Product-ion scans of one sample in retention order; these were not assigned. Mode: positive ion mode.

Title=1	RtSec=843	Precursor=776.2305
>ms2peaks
* 105.0330 -> 29
* 131.8216 -> 34
* 149.0455 -> 48
* 155.9863 -> 31
* 183.0295 -> 34
* 223.0628 -> 145
* 228.7723 -> 37
* 254.7891 -> 34
* 266.9995 -> 41
* 281.0511 -> 240
* 285.0102 -> 114
* 297.0786 -> 49
* 299.0610 -> 258
* 341.0173 -> 182
* 355.0692 -> 1000
* 359.0273 -> 254
* 371.0999 -> 146
* 372.3181 -> 36
* 389.4323 -> 34
* 396.1345 -> 35
* 415.0389 -> 41
* 429.0872 -> 214
* 468.1187 -> 38
* 541.6009 -> 32
* 598.8295 -> 35
* 658.3456 -> 35
* 731.4926 -> 31

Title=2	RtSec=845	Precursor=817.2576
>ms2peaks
* 251.1294 -> 214
* 253.3060 -> 266
* 255.1180 -> 216
* 279.1734 -> 228
* 283.2493 -> 321
* 343.2507 -> 215
* 383.2542 -> 251
* 385.3369 -> 234
* 459.2729 -> 215
* 485.4413 -> 220
* 495.2867 -> 204
* 499.3801 -> 386
* 519.4222 -> 310
* 557.2607 -> 270
* 569.3094 -> 368
* 573.5509 -> 201
* 575.3641 -> 213
* 587.5271 -> 393
* 589.3793 -> 219
* 599.6262 -> 454
* 629.4659 -> 527
* 631.4484 -> 300
* 671.5955 -> 285
* 685.3234 -> 232
* 687.4703 -> 1000
* 701.4256 -> 227
* 703.6916 -> 512
* 717.5701 -> 295
* 729.7466 -> 274
* 756.4592 -> 203
* 757.6873 -> 708
* 758.6237 -> 196
* 773.6968 -> 429
* 799.1535 -> 765
* 799.8867 -> 655
* 800.7778 -> 581

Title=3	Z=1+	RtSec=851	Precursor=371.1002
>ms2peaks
* 91.0568 -> 11
* 101.0592 -> 10
* 106.0859 -> 23
* 111.0436 -> 22
* 123.0414 -> 11
* 129.0539 -> 12
* 133.0853 -> 27
* 149.0445 -> 51
* 167.0550 -> 15
* 183.0628 -> 14
* 255.1210 -> 11
* 266.9983 -> 328
* 268.2623 -> 17
* 268.9779 -> 40
* 281.0507 -> 71
* 283.1138 -> 13
* 285.0088 -> 1000
* 299.0607 -> 62
* 311.2946 -> 30
* 339.0384 -> 23
* 355.0692 -> 715

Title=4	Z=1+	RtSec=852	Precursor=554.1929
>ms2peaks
* 221.1182 -> 42
* 222.1664 -> 15
* 223.1066 -> 18
* 225.0323 -> 11
* 241.1302 -> 12
* 293.1441 -> 11
* 299.1937 -> 11
* 309.3114 -> 15
* 323.3051 -> 10
* 327.3230 -> 11
* 351.2000 -> 11
* 353.3250 -> 16
* 357.1782 -> 36
* 371.1064 -> 283
* 372.1373 -> 304
* 373.1084 -> 1000
* 419.2591 -> 11
* 424.2512 -> 18
* 431.2694 -> 12
* 445.0762 -> 75
* 446.1365 -> 101
* 447.1159 -> 490
* 448.0290 -> 12
* 465.3957 -> 16
* 479.5822 -> 11
* 491.2317 -> 27
* 493.4043 -> 17
* 494.3636 -> 19
* 496.2349 -> 11
* 508.4095 -> 16
* 519.3284 -> 13
* 526.6516 -> 12
* 535.4602 -> 59
* 536.3446 -> 82
* 537.4410 -> 258

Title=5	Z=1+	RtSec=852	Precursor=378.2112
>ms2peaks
* 101.0869 -> 281
* 111.1187 -> 273
* 115.0846 -> 450
* 119.1165 -> 49
* 123.0697 -> 282
* 131.1347 -> 92
* 139.1372 -> 81
* 141.1389 -> 339
* 142.1420 -> 135
* 147.1383 -> 53
* 151.1671 -> 45
* 155.1898 -> 93
* 157.0419 -> 262
* 165.2012 -> 47
* 171.2159 -> 118
* 191.1811 -> 60
* 192.1252 -> 63
* 195.1618 -> 75
* 213.1959 -> 55
* 220.1663 -> 48
* 222.1923 -> 46
* 224.2333 -> 61
* 248.2361 -> 484
* 262.2640 -> 66
* 271.1569 -> 74
* 290.2873 -> 106
* 304.2428 -> 50
* 311.3787 -> 108
* 315.2439 -> 57
* 318.2074 -> 132
* 319.3174 -> 96
* 332.3218 -> 79
* 343.3269 -> 118
* 359.3348 -> 397
* 360.3608 -> 1000
* 361.3165 -> 955

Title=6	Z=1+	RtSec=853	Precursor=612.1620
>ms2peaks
* 123.0414 -> 63
* 147.0663 -> 36
* 149.0443 -> 162
* 167.0551 -> 37
* 168.8664 -> 23
* 171.8541 -> 24
* 181.0846 -> 43
* 195.0989 -> 30
* 207.0321 -> 25
* 221.0847 -> 63
* 222.1679 -> 24
* 223.0631 -> 565
* 225.0428 -> 115
* 255.2326 -> 26
* 267.0000 -> 32
* 281.0504 -> 621
* 283.2618 -> 54
* 284.2667 -> 40
* 285.0078 -> 130
* 293.1347 -> 24
* 295.1508 -> 29
* 297.0813 -> 95
* 299.0610 -> 572
* 305.1817 -> 25
* 335.7359 -> 26
* 353.1821 -> 27
* 355.0691 -> 1000
* 357.0679 -> 36
* 367.1731 -> 25
* 373.0804 -> 24
* 400.9839 -> 68
* 425.0412 -> 30
* 438.3579 -> 24
* 474.9993 -> 51
* 486.5950 -> 25
* 532.5931 -> 23

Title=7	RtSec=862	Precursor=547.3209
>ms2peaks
* 123.0913 -> 37
* 221.1999 -> 38
* 229.2754 -> 37
* 273.0465 -> 40
* 287.1997 -> 37
* 305.2126 -> 47
* 319.2539 -> 40
* 341.1480 -> 53
* 359.2734 -> 50
* 361.2455 -> 45
* 371.2097 -> 42
* 401.3166 -> 41
* 415.2242 -> 67
* 417.3900 -> 215
* 433.4435 -> 43
* 435.4230 -> 47
* 443.3414 -> 45
* 447.4733 -> 42
* 453.1540 -> 57
* 459.2705 -> 143
* 471.3585 -> 49
* 473.4728 -> 47
* 485.4112 -> 61
* 487.4031 -> 151
* 488.5663 -> 48
* 489.4144 -> 193
* 501.5274 -> 58
* 503.4611 -> 68
* 505.4098 -> 39
* 511.3935 -> 110
* 512.3730 -> 84
* 517.0908 -> 40
* 528.6341 -> 177
* 529.4846 -> 1000
* 530.3984 -> 460
* 538.8074 -> 75

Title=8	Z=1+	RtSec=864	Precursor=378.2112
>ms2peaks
* 97.0877 -> 356
* 101.0851 -> 198
* 109.1389 -> 98
* 111.1255 -> 250
* 113.0844 -> 256
* 115.1411 -> 470
* 121.1097 -> 104
* 123.1528 -> 282
* 131.1039 -> 78
* 137.1507 -> 145
* 139.1153 -> 177
* 141.1111 -> 252
* 142.1281 -> 128
* 153.1941 -> 84
* 155.0956 -> 94
* 157.0406 -> 372
* 169.0564 -> 87
* 171.0627 -> 93
* 195.2322 -> 169
* 220.2508 -> 77
* 248.2487 -> 411
* 262.2640 -> 79
* 289.2672 -> 87
* 290.2392 -> 93
* 311.2323 -> 83
* 315.2769 -> 132
* 318.1980 -> 210
* 320.2585 -> 128
* 334.0730 -> 89
* 336.3206 -> 96
* 343.2694 -> 280
* 350.4044 -> 145
* 359.4006 -> 308
* 360.2736 -> 1000
* 361.2094 -> 685
* 369.2470 -> 99

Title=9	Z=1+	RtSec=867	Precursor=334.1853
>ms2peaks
* 97.0856 -> 314
* 99.0092 -> 249
* 109.0654 -> 183
* 111.0582 -> 103
* 113.1400 -> 225
* 115.1410 -> 261
* 123.1175 -> 161
* 131.0611 -> 99
* 137.0883 -> 107
* 139.0821 -> 57
* 149.0816 -> 264
* 157.0656 -> 265
* 159.1289 -> 53
* 164.1848 -> 82
* 167.2038 -> 126
* 169.1133 -> 245
* 171.1270 -> 298
* 183.2289 -> 55
* 187.1096 -> 65
* 204.1782 -> 90
* 215.1647 -> 188
* 221.9429 -> 54
* 225.1693 -> 89
* 245.8089 -> 52
* 249.1274 -> 57
* 257.2124 -> 109
* 271.1492 -> 115
* 274.2540 -> 198
* 275.2174 -> 53
* 288.2643 -> 139
* 289.2211 -> 52
* 290.2769 -> 63
* 299.2827 -> 223
* 315.2948 -> 77
* 316.2158 -> 599
* 317.1464 -> 1000

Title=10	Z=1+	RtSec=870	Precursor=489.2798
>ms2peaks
* 123.1139 -> 41
* 169.0433 -> 44
* 211.0466 -> 52
* 251.1494 -> 41
* 255.2079 -> 59
* 281.1110 -> 42
* 283.2684 -> 72
* 289.3269 -> 43
* 317.1791 -> 265
* 327.1967 -> 270
* 328.2489 -> 281
* 329.2477 -> 64
* 333.2030 -> 61
* 335.2296 -> 87
* 345.2392 -> 51
* 357.2296 -> 82
* 359.3066 -> 83
* 377.2249 -> 345
* 385.2958 -> 61
* 401.0573 -> 526
* 413.2965 -> 63
* 415.2055 -> 155
* 428.4315 -> 63
* 429.3136 -> 165
* 431.2868 -> 137
* 433.3149 -> 69
* 435.2648 -> 45
* 443.3568 -> 79
* 445.4849 -> 134
* 453.2944 -> 154
* 454.3067 -> 86
* 457.1896 -> 47
* 470.5080 -> 159
* 471.3736 -> 1000
* 472.3456 -> 470
* 480.7793 -> 625

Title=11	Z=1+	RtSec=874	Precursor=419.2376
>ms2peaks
* 109.1394 -> 37
* 113.1477 -> 76
* 123.0876 -> 81
* 127.0819 -> 687
* 137.0929 -> 56
* 148.9822 -> 291
* 151.1959 -> 40
* 195.1523 -> 53
* 235.2429 -> 43
* 247.1833 -> 45
* 261.1483 -> 146
* 263.1952 -> 43
* 273.2585 -> 47
* 275.1111 -> 1000
* 279.1941 -> 61
* 289.1927 -> 107
* 293.2205 -> 412
* 305.1744 -> 58
* 319.2932 -> 43
* 331.2816 -> 122
* 337.2545 -> 39
* 344.2425 -> 44
* 345.1107 -> 59
* 357.3642 -> 40
* 359.1951 -> 224
* 361.2815 -> 145
* 363.2092 -> 258
* 373.2059 -> 99
* 374.2960 -> 41
* 375.2131 -> 75
* 377.2585 -> 83
* 383.2723 -> 133
* 384.0676 -> 100
* 401.3086 -> 974
* 402.2480 -> 306
* 410.7898 -> 77

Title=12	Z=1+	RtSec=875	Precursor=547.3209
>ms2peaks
* 195.1681 -> 40
* 301.2637 -> 51
* 303.2805 -> 49
* 305.1603 -> 71
* 309.3423 -> 39
* 341.2920 -> 39
* 347.1441 -> 40
* 361.0947 -> 48
* 371.2769 -> 41
* 374.2355 -> 52
* 383.1463 -> 38
* 389.3119 -> 39
* 401.2434 -> 38
* 415.1138 -> 46
* 417.3492 -> 206
* 427.3072 -> 40
* 431.3362 -> 41
* 441.2225 -> 42
* 447.3907 -> 90
* 459.3183 -> 98
* 471.3102 -> 40
* 473.4261 -> 40
* 485.4273 -> 39
* 486.6779 -> 40
* 487.3384 -> 208
* 489.3128 -> 109
* 501.4224 -> 94
* 503.3005 -> 83
* 511.4309 -> 112
* 512.3441 -> 97
* 515.3550 -> 38
* 528.7355 -> 330
* 529.4897 -> 1000
* 530.4891 -> 306
* 538.1657 -> 65
* 539.0023 -> 44

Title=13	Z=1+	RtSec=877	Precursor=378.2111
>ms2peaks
* 95.1054 -> 165
* 99.0038 -> 391
* 101.0998 -> 219
* 111.0280 -> 204
* 113.0868 -> 293
* 115.0606 -> 334
* 123.1454 -> 223
* 127.0526 -> 71
* 137.1714 -> 80
* 141.0991 -> 302
* 142.0611 -> 107
* 155.1026 -> 72
* 157.0920 -> 413
* 159.1411 -> 64
* 171.1555 -> 61
* 191.1079 -> 57
* 195.2401 -> 124
* 203.1102 -> 55
* 248.1070 -> 313
* 278.2742 -> 63
* 289.2719 -> 72
* 290.2431 -> 55
* 301.3607 -> 54
* 315.2085 -> 91
* 316.2794 -> 68
* 318.1570 -> 203
* 319.2266 -> 121
* 320.2740 -> 92
* 331.2829 -> 129
* 332.3565 -> 54
* 334.2881 -> 58
* 343.2534 -> 130
* 359.3247 -> 306
* 360.3010 -> 1000
* 361.1729 -> 650
* 369.8796 -> 107

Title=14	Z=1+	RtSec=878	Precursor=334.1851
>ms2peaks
* 95.0972 -> 102
* 99.0765 -> 264
* 101.0607 -> 307
* 109.1081 -> 253
* 111.0957 -> 127
* 113.1426 -> 290
* 115.0533 -> 201
* 123.0960 -> 227
* 125.1119 -> 67
* 127.1003 -> 51
* 131.1371 -> 87
* 137.1091 -> 51
* 139.1344 -> 95
* 143.1346 -> 56
* 149.0860 -> 173
* 157.0478 -> 239
* 163.1579 -> 52
* 165.1903 -> 61
* 167.0462 -> 169
* 169.1915 -> 220
* 171.1304 -> 348
* 180.1392 -> 56
* 193.1801 -> 52
* 203.1529 -> 65
* 215.1309 -> 174
* 241.2129 -> 51
* 267.3182 -> 69
* 271.2162 -> 54
* 274.3168 -> 152
* 276.2514 -> 119
* 290.2533 -> 84
* 292.2074 -> 59
* 298.3015 -> 62
* 299.2372 -> 205
* 316.2972 -> 766
* 317.2077 -> 1000

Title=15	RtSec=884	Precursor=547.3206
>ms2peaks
* 193.1086 -> 34
* 253.2510 -> 32
* 262.9232 -> 43
* 285.3477 -> 31
* 289.2631 -> 31
* 305.2473 -> 41
* 319.3897 -> 34
* 327.3169 -> 50
* 343.2976 -> 32
* 357.2354 -> 44
* 375.3273 -> 45
* 403.4026 -> 36
* 415.3003 -> 40
* 417.3190 -> 185
* 427.3398 -> 35
* 435.1523 -> 54
* 447.3191 -> 46
* 459.4508 -> 75
* 470.7014 -> 50
* 471.4470 -> 33
* 473.3383 -> 53
* 485.5001 -> 65
* 486.7903 -> 51
* 487.4829 -> 172
* 488.4428 -> 38
* 489.3728 -> 160
* 501.5356 -> 61
* 502.7428 -> 40
* 503.5820 -> 61
* 511.4306 -> 91
* 512.3027 -> 115
* 515.4299 -> 34
* 528.6347 -> 184
* 529.5176 -> 1000
* 530.4285 -> 503
* 538.1802 -> 62

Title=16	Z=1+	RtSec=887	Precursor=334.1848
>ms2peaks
* 95.1085 -> 61
* 109.0656 -> 213
* 111.0503 -> 114
* 113.0237 -> 280
* 115.1363 -> 256
* 127.1115 -> 47
* 131.0732 -> 85
* 135.1660 -> 55
* 137.1203 -> 64
* 139.1098 -> 64
* 141.0758 -> 147
* 149.1430 -> 356
* 155.1032 -> 79
* 157.1340 -> 221
* 163.1385 -> 79
* 167.1307 -> 169
* 169.1352 -> 494
* 171.0832 -> 252
* 177.1768 -> 120
* 187.1256 -> 48
* 201.2146 -> 57
* 204.2180 -> 68
* 215.1000 -> 188
* 241.1342 -> 71
* 246.2189 -> 87
* 254.3068 -> 59
* 259.0937 -> 78
* 267.0045 -> 101
* 274.1566 -> 96
* 276.2277 -> 46
* 287.3584 -> 47
* 298.2250 -> 123
* 299.1793 -> 162
* 306.2498 -> 55
* 316.3442 -> 786
* 317.2966 -> 1000

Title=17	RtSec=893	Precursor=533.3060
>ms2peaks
* 123.1332 -> 59
* 229.1872 -> 54
* 253.1746 -> 64
* 255.2032 -> 88
* 271.2210 -> 50
* 287.3253 -> 48
* 295.7663 -> 50
* 300.3112 -> 52
* 321.3082 -> 66
* 325.2860 -> 52
* 329.2098 -> 104
* 333.2945 -> 54
* 343.2809 -> 110
* 345.2716 -> 92
* 347.2971 -> 48
* 373.1931 -> 90
* 379.1581 -> 50
* 403.3644 -> 205
* 413.3793 -> 61
* 419.3470 -> 94
* 431.3809 -> 53
* 445.4106 -> 218
* 457.3114 -> 115
* 459.4802 -> 71
* 471.5355 -> 60
* 473.3529 -> 407
* 475.3666 -> 299
* 487.4869 -> 113
* 489.3205 -> 135
* 497.4901 -> 84
* 498.3918 -> 152
* 514.5298 -> 192
* 515.4178 -> 1000
* 516.3466 -> 350
* 522.2617 -> 49
* 524.9316 -> 691

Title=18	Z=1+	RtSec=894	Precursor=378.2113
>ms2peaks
* 85.0866 -> 80
* 93.0843 -> 92
* 95.1317 -> 216
* 97.0750 -> 409
* 99.0359 -> 553
* 101.0430 -> 309
* 111.1126 -> 243
* 113.0173 -> 365
* 115.0615 -> 385
* 123.1055 -> 237
* 131.1572 -> 75
* 137.0745 -> 187
* 139.0856 -> 84
* 141.1747 -> 334
* 142.1747 -> 127
* 155.1397 -> 173
* 157.1022 -> 513
* 159.0194 -> 72
* 165.1206 -> 113
* 171.1786 -> 76
* 179.1411 -> 83
* 195.0981 -> 78
* 196.1985 -> 86
* 231.0928 -> 71
* 248.0896 -> 451
* 250.1922 -> 82
* 289.3211 -> 174
* 311.1667 -> 121
* 318.2483 -> 223
* 319.1839 -> 74
* 320.2686 -> 117
* 342.3339 -> 134
* 343.1160 -> 163
* 359.2333 -> 301
* 360.2774 -> 1000
* 361.1750 -> 808

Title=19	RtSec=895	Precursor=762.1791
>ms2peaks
* 623.1835 -> 27
* 631.3441 -> 22
* 654.5085 -> 26
* 655.1675 -> 141
* 697.1783 -> 21
* 701.5181 -> 16
* 702.5033 -> 17
* 703.6014 -> 11
* 711.1668 -> 36
* 725.8651 -> 12
* 727.1414 -> 152
* 728.9657 -> 14
* 743.4258 -> 55
* 745.0455 -> 1000
* 746.1061 -> 11

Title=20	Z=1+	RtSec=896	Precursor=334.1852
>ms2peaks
* 97.0666 -> 179
* 99.1046 -> 236
* 101.0978 -> 317
* 111.1037 -> 134
* 113.1230 -> 222
* 114.9981 -> 161
* 123.1073 -> 132
* 125.1644 -> 55
* 127.1353 -> 68
* 131.0887 -> 115
* 137.0367 -> 56
* 149.0940 -> 180
* 153.1867 -> 50
* 155.1319 -> 57
* 157.1316 -> 98
* 165.1750 -> 76
* 167.1305 -> 98
* 169.0847 -> 251
* 171.1698 -> 286
* 173.1681 -> 45
* 211.1081 -> 62
* 215.0946 -> 131
* 219.2468 -> 48
* 229.2443 -> 51
* 243.2859 -> 45
* 257.1861 -> 49
* 271.2508 -> 59
* 274.2016 -> 199
* 275.2123 -> 57
* 288.1883 -> 85
* 289.2023 -> 59
* 298.2124 -> 105
* 299.1646 -> 157
* 306.3181 -> 96
* 316.2399 -> 561
* 317.1745 -> 1000

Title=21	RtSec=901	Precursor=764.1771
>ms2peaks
* 329.2169 -> 23
* 459.3669 -> 30
* 461.2452 -> 27
* 477.3229 -> 22
* 491.2925 -> 32
* 517.3212 -> 26
* 573.4826 -> 21
* 575.4072 -> 28
* 579.9117 -> 21
* 581.0981 -> 21
* 606.4840 -> 22
* 633.3399 -> 71
* 634.4082 -> 69
* 643.2623 -> 22
* 646.2280 -> 28
* 649.4836 -> 23
* 655.2483 -> 35
* 656.5796 -> 22
* 657.1970 -> 108
* 664.3934 -> 25
* 674.5083 -> 38
* 675.5527 -> 69
* 687.4666 -> 27
* 689.5870 -> 45
* 703.5255 -> 60
* 704.6328 -> 64
* 705.4840 -> 28
* 713.3549 -> 26
* 717.5006 -> 24
* 720.5853 -> 24
* 727.8642 -> 64
* 729.1506 -> 259
* 732.6107 -> 26
* 745.6084 -> 191
* 746.9800 -> 1000
* 747.7789 -> 34

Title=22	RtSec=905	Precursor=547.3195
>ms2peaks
* 123.1116 -> 45
* 227.1319 -> 38
* 305.1737 -> 51
* 319.3102 -> 36
* 329.2177 -> 54
* 345.1140 -> 72
* 346.2535 -> 76
* 347.2357 -> 51
* 349.2182 -> 36
* 357.2229 -> 58
* 363.2689 -> 57
* 374.2514 -> 39
* 401.2444 -> 36
* 403.3248 -> 38
* 407.4815 -> 45
* 415.2750 -> 53
* 417.2917 -> 167
* 447.2771 -> 51
* 453.1498 -> 66
* 459.4124 -> 91
* 461.1875 -> 39
* 470.2612 -> 36
* 471.2394 -> 92
* 473.2798 -> 55
* 487.3777 -> 207
* 489.3109 -> 235
* 501.4176 -> 51
* 503.2636 -> 79
* 511.2447 -> 97
* 512.4056 -> 115
* 515.2571 -> 40
* 528.5502 -> 216
* 529.4106 -> 1000
* 530.3128 -> 398
* 537.7979 -> 36
* 538.7484 -> 145

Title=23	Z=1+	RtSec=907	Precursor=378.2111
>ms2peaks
* 97.1076 -> 360
* 99.1376 -> 493
* 109.1344 -> 114
* 111.1133 -> 201
* 113.1062 -> 335
* 115.0519 -> 443
* 123.1139 -> 255
* 125.0826 -> 113
* 131.1765 -> 67
* 137.1421 -> 60
* 141.0995 -> 188
* 142.1168 -> 91
* 151.0931 -> 60
* 153.1432 -> 100
* 155.1493 -> 103
* 156.9918 -> 339
* 159.1682 -> 104
* 167.1586 -> 77
* 171.1353 -> 76
* 221.1973 -> 66
* 227.1262 -> 63
* 231.0726 -> 69
* 248.0461 -> 208
* 253.3087 -> 78
* 289.2646 -> 200
* 315.2859 -> 130
* 318.0968 -> 226
* 319.3531 -> 65
* 320.2056 -> 92
* 333.2429 -> 95
* 334.2820 -> 81
* 342.3527 -> 67
* 343.2846 -> 162
* 360.3018 -> 1000
* 361.1603 -> 842
* 369.2631 -> 92

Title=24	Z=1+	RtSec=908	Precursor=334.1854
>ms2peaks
* 101.0882 -> 338
* 109.1494 -> 195
* 111.0873 -> 191
* 113.0624 -> 313
* 115.0423 -> 286
* 123.1633 -> 248
* 125.1269 -> 87
* 127.1559 -> 52
* 131.0335 -> 132
* 139.1208 -> 80
* 149.1103 -> 204
* 157.1392 -> 235
* 163.0988 -> 58
* 167.1409 -> 262
* 169.2053 -> 209
* 171.1113 -> 365
* 187.1149 -> 87
* 199.2112 -> 88
* 203.1827 -> 69
* 204.2287 -> 141
* 215.2235 -> 246
* 225.2267 -> 74
* 229.0098 -> 82
* 236.1769 -> 74
* 243.2497 -> 112
* 247.1886 -> 54
* 257.2365 -> 88
* 271.1863 -> 161
* 274.1761 -> 96
* 276.2378 -> 85
* 289.2028 -> 49
* 292.2499 -> 96
* 299.1882 -> 276
* 306.3479 -> 67
* 316.2380 -> 1000
* 317.2122 -> 952

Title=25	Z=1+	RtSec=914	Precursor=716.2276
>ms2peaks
* 102.1348 -> 10
* 113.8955 -> 11
* 120.0710 -> 10
* 147.0654 -> 17
* 149.0446 -> 103
* 163.0327 -> 11
* 163.0604 -> 24
* 163.1136 -> 11
* 167.0550 -> 22
* 200.9079 -> 11
* 207.0323 -> 26
* 218.0766 -> 12
* 221.0839 -> 43
* 223.0630 -> 134
* 225.0424 -> 78
* 237.0787 -> 612
* 260.8567 -> 11
* 266.9984 -> 70
* 281.0504 -> 186
* 285.0085 -> 260
* 297.0828 -> 31
* 299.0612 -> 198
* 311.0927 -> 21
* 341.0173 -> 378
* 347.8823 -> 11
* 355.0691 -> 1000
* 355.9058 -> 11
* 359.0275 -> 401
* 371.0989 -> 44
* 415.0357 -> 21
* 429.0882 -> 152
* 450.9326 -> 11
* 481.0139 -> 11
* 530.1844 -> 10
* 650.1082 -> 12
* 706.7913 -> 11

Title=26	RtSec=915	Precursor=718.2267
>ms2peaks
* 223.1100 -> 23
* 225.0999 -> 33
* 281.1240 -> 30
* 282.0547 -> 14
* 283.1791 -> 23
* 297.0535 -> 47
* 298.1645 -> 28
* 299.0559 -> 55
* 301.2092 -> 15
* 341.1276 -> 20
* 355.0823 -> 104
* 356.1126 -> 63
* 357.0812 -> 141
* 371.1611 -> 162
* 372.1658 -> 93
* 373.1197 -> 179
* 429.1052 -> 303
* 430.1412 -> 234
* 431.1036 -> 624
* 445.1013 -> 172
* 446.2139 -> 119
* 447.1149 -> 373
* 519.3874 -> 21
* 520.2754 -> 16
* 521.3043 -> 75
* 652.2822 -> 30
* 653.1821 -> 152
* 657.6745 -> 18
* 658.6837 -> 15
* 667.2812 -> 42
* 668.3002 -> 181
* 669.2419 -> 1000
* 683.2144 -> 658
* 699.6428 -> 25
* 700.5630 -> 82
* 701.4890 -> 52

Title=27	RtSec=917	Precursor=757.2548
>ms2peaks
* 239.2493 -> 159
* 267.1367 -> 177
* 281.0408 -> 256
* 283.1951 -> 225
* 297.2520 -> 223
* 309.2518 -> 242
* 323.1511 -> 223
* 325.2115 -> 298
* 409.2014 -> 305
* 427.3315 -> 165
* 441.3242 -> 219
* 453.4105 -> 296
* 483.2836 -> 284
* 499.2662 -> 223
* 513.4064 -> 193
* 525.2961 -> 278
* 543.4017 -> 176
* 553.3877 -> 190
* 569.3122 -> 253
* 597.3461 -> 176
* 599.3032 -> 194
* 625.3807 -> 179
* 627.3683 -> 857
* 659.5335 -> 204
* 663.7465 -> 202
* 669.5167 -> 262
* 696.4741 -> 306
* 697.5414 -> 578
* 698.5530 -> 229
* 699.6187 -> 251
* 713.3175 -> 214
* 721.5333 -> 318
* 722.5848 -> 223
* 738.7372 -> 586
* 739.5773 -> 1000
* 740.6658 -> 239

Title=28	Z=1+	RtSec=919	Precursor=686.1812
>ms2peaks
* 181.1394 -> 49
* 237.2584 -> 67
* 255.2614 -> 64
* 309.1913 -> 52
* 311.2400 -> 74
* 337.2671 -> 77
* 341.1099 -> 84
* 367.2992 -> 52
* 369.3347 -> 61
* 384.3726 -> 48
* 385.4743 -> 68
* 412.3482 -> 75
* 413.3417 -> 49
* 429.2190 -> 109
* 430.3180 -> 81
* 431.2271 -> 125
* 441.3503 -> 72
* 496.2269 -> 90
* 542.4992 -> 61
* 555.4753 -> 85
* 556.4991 -> 89
* 565.5563 -> 50
* 580.7708 -> 74
* 597.5854 -> 52
* 598.7209 -> 56
* 611.7090 -> 78
* 612.5540 -> 69
* 625.6060 -> 142
* 626.6640 -> 115
* 627.5683 -> 68
* 628.5019 -> 55
* 650.5427 -> 87
* 651.6125 -> 179
* 667.5652 -> 192
* 668.6959 -> 606
* 669.6152 -> 1000

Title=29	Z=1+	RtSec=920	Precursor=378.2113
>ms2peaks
* 95.0806 -> 118
* 97.1202 -> 355
* 99.1162 -> 413
* 101.1410 -> 308
* 111.1390 -> 146
* 113.1163 -> 262
* 115.0554 -> 398
* 123.0833 -> 247
* 125.0448 -> 74
* 127.0696 -> 58
* 137.1199 -> 152
* 141.0890 -> 209
* 142.0706 -> 135
* 151.1697 -> 61
* 155.0325 -> 104
* 157.1229 -> 392
* 191.1521 -> 64
* 193.2214 -> 60
* 195.1286 -> 117
* 196.1724 -> 59
* 248.1966 -> 279
* 289.1858 -> 120
* 290.3089 -> 127
* 303.2213 -> 70
* 316.0647 -> 94
* 318.1822 -> 196
* 331.3250 -> 77
* 332.3568 -> 68
* 334.2490 -> 111
* 336.1434 -> 92
* 342.3081 -> 69
* 343.1962 -> 159
* 359.3378 -> 238
* 360.2956 -> 1000
* 361.1342 -> 674
* 378.2079 -> 395

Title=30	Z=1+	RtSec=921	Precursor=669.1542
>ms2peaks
* 221.1459 -> 17
* 251.1694 -> 21
* 253.1098 -> 21
* 265.2546 -> 17
* 283.2597 -> 52
* 309.2643 -> 16
* 311.3251 -> 84
* 325.0568 -> 18
* 339.2719 -> 19
* 341.0759 -> 21
* 353.2321 -> 18
* 365.1489 -> 16
* 367.1679 -> 43
* 381.2705 -> 25
* 395.2692 -> 16
* 397.2119 -> 21
* 411.3961 -> 18
* 415.0340 -> 21
* 425.3124 -> 22
* 453.2534 -> 17
* 467.1339 -> 19
* 475.1275 -> 30
* 481.2238 -> 25
* 539.3450 -> 46
* 549.0837 -> 36
* 563.0727 -> 282
* 579.0558 -> 350
* 580.8412 -> 23
* 581.4722 -> 31
* 609.3927 -> 48
* 611.5153 -> 28
* 625.4243 -> 26
* 637.0899 -> 110
* 650.3666 -> 137
* 651.2191 -> 1000
* 652.2161 -> 143

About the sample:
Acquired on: LTQ Velos ETD
Method: LC-MS/MS lipidomics positive mode
Run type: blank
Project: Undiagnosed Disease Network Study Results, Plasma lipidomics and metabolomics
